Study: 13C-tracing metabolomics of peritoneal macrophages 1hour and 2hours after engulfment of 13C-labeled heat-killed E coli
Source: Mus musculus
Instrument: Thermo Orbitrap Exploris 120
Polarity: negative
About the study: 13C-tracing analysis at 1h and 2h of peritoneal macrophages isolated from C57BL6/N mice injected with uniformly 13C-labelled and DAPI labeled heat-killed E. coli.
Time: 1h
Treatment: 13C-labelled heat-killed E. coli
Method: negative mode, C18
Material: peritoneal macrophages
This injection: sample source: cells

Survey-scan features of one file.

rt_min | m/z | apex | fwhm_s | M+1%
0.70 | 298.932 | 7.6e4 | 1 | -
0.70 | 830.948 | 7.0e4 | 2 | -
0.70 | 278.986 | 5.8e4 | 3 | -
0.71 | 316.984 | 6.0e5 | 5 | -
0.71 | 410.987 | 4.7e5 | 5 | -
0.71 | 494.949 | 1.1e5 | 4 | -
0.71 | 748.945 | 6.7e4 | 2 | -
0.71 | 478.975 | 5.9e5 | 5 | -
0.71 | 546.962 | 4.8e5 | 5 | 18
0.71 | 328.984 | 2.7e5 | 4 | -
0.71 | 518.967 | 1.6e5 | 4 | -
0.71 | 600.970 | 1.4e5 | 5 | -
0.71 | 436.964 | 1.3e5 | 3 | -
0.71 | 668.957 | 1.1e5 | 4 | -
0.71 | 750.960 | 7.2e4 | 3 | -
0.71 | 816.932 | 6.8e4 | 2 | -
0.71 | 161.046 | 6.6e4 | 2 | -
0.72 | 396.972 | 5.5e5 | 4 | -
0.72 | 78.919 | 4.0e5 | 23 | -
0.72 | 234.981 | 2.1e5 | 4 | -
0.72 | 384.972 | 1.7e5 | 4 | -
0.72 | 586.955 | 1.4e5 | 3 | -
0.72 | 158.939 | 1.0e5 | 5 | -
0.72 | 125.022 | 9.0e4 | 3 | -
0.72 | 398.951 | 8.9e4 | 4 | -
0.72 | 720.915 | 5.4e4 | 2 | -
0.72 | 246.981 | 4.1e5 | 4 | -
0.72 | 464.959 | 3.5e5 | 4 | 11
0.72 | 532.947 | 2.3e5 | 4 | 15
0.72 | 248.960 | 2.1e5 | 3 | -
0.72 | 450.944 | 1.8e5 | 4 | -
0.72 | 316.948 | 1.1e5 | 2 | -
0.72 | 303.961 | 7.9e4 | 5 | -
0.72 | 101.934 | 6.5e4 | 4 | -
0.73 | 166.994 | 5.8e5 | 6 | -
0.73 | 100.934 | 5.1e5 | 6 | -
0.73 | 130.944 | 4.8e5 | 6 | -
0.73 | 80.917 | 4.4e5 | 4 | -
0.73 | 314.969 | 3.4e5 | 4 | -
0.73 | 115.921 | 3.0e5 | 6 | -
